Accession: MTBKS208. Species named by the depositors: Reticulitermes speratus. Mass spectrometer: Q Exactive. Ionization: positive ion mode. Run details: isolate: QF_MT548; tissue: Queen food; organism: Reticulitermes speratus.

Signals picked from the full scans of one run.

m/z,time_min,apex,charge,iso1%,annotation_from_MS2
513.843,34.80,2.6e5,-,-,
427.815,34.80,2.6e5,-,-,
487.872,34.80,2.2e5,-,-,
494.749,34.80,1.9e5,-,-,
528.904,34.80,1.9e5,-,-,
509.873,34.80,1.9e5,-,-,
378.978,34.80,1.8e5,-,-,
597.805,34.80,1.7e5,-,-,
495.796,34.80,1.6e5,-,-,
633.958,34.80,1.5e5,-,-,
541.875,34.80,1.4e5,-,-,
513.868,34.80,1.4e5,-,-,
553.859,34.86,4.3e5,-,-,
379.014,34.86,3.2e5,1,14,
577.836,34.86,2.5e5,-,-,
537.807,34.86,1.6e5,-,-,
533.752,34.86,1.6e5,-,-,
718.539,34.93,1.8e5,1,47,
786.601,35.05,1.3e7,1,49,
824.557,35.05,1.7e6,1,51,C44H84KNO8P+
808.583,35.05,1.0e6,1,51,
892.545,35.05,2.8e5,1,52,
876.571,35.05,2.1e5,1,39,
473.132,35.08,2.1e5,-,-,
490.426,35.22,1.7e5,1,35,C31H56NO3+
718.539,35.27,2.6e6,1,41,PE 34:1; C39H76NO8P [M+H]+
756.495,35.27,5.6e5,1,50,
740.521,35.27,5.0e5,1,47,
778.477,35.27,2.6e5,1,34,
536.613,35.34,6.5e6,1,43,
774.601,35.34,4.8e5,1,46,
680.481,35.55,1.8e7,1,46,
663.454,35.55,1.1e7,1,47,
744.555,35.55,9.5e6,1,44,
701.410,35.55,5.9e6,1,46,
782.510,35.55,1.7e6,1,45,
766.536,35.55,1.5e6,1,43,
685.436,35.55,1.0e6,1,47,
723.512,35.55,6.7e5,1,49,
804.492,35.55,5.1e5,1,43,
820.466,35.55,2.6e5,1,46,
489.315,35.55,1.5e5,2,49,
788.518,35.59,2.7e5,1,43,
424.415,35.68,5.9e5,1,34,
537.536,35.68,3.6e5,1,32,
573.901,35.79,5.5e5,-,-,
379.014,35.82,1.5e5,-,-,
757.622,35.82,1.5e5,1,49,C43H85N2O6P [M+H]+
744.554,35.91,1.1e6,1,44,
532.440,35.91,3.3e5,1,28,
782.510,35.91,2.5e5,-,-,
766.536,35.91,2.2e5,1,47,
553.369,35.91,1.5e5,1,30,
684.204,36.11,2.9e6,1,68,
573.901,36.24,6.5e5,-,-,
555.854,36.40,4.1e5,-,-,
304.267,36.48,2.7e5,-,-,
605.455,36.51,2.3e5,1,41,
584.525,36.51,2.3e5,1,28,C35H66O5 [M+NH4]+
762.601,36.54,2.4e5,1,59,PC 34:0; C42H84NO8P [M+H]+
304.234,36.61,1.8e5,1,19,
304.263,36.71,1.6e5,-,-,
788.617,36.79,2.8e6,1,49,PC 36:1; C44H86NO8P [M+H]+
826.573,36.79,2.9e5,1,51,C44H86KNO8P+
810.599,36.79,2.1e5,1,60,C44H86NNaO8P+
555.854,36.82,1.6e6,-,-,
605.455,36.82,5.0e5,1,35,
584.525,36.82,4.3e5,1,40,DG 32:1; C35H66O5 [M+NH4]+
624.237,36.82,2.8e5,-,-,
625.237,36.82,1.9e5,-,-,
746.570,36.96,1.7e5,-,-,
728.559,36.96,1.6e5,1,43,C41H79NO7P+
746.570,37.28,2.9e6,1,47,
784.526,37.28,7.2e5,1,48,
768.552,37.28,5.7e5,1,42,
790.534,37.28,1.6e5,-,-,
822.482,37.28,1.5e5,1,50,
564.644,37.31,1.6e6,1,41,
806.507,37.31,2.4e5,1,52,
631.470,37.34,2.6e5,1,47,
610.541,37.38,2.6e5,1,48,
619.470,37.42,3.5e5,1,37,
611.421,37.42,1.6e5,-,-,
590.491,37.45,3.4e5,1,38,
598.541,37.45,3.0e5,1,37,C36H72NO5+
304.263,37.45,1.8e5,1,23,
657.486,37.58,8.0e5,1,44,
636.557,37.58,7.5e5,1,51,DG 36:3; C39H70O5 [M+NH4]+
641.512,37.58,1.6e5,-,-,
537.747,37.58,1.4e5,-,-,
470.846,37.64,7.7e5,1,13,
527.859,37.64,7.7e5,1,19,
615.911,37.64,5.2e5,1,31,
553.859,37.64,5.1e5,-,-,
513.843,37.64,4.9e5,1,19,
550.875,37.64,4.8e5,1,20,
530.903,37.64,4.7e5,1,15,
511.872,37.64,4.2e5,1,18,
451.814,37.64,4.0e5,-,-,
427.815,37.64,3.5e5,-,-,
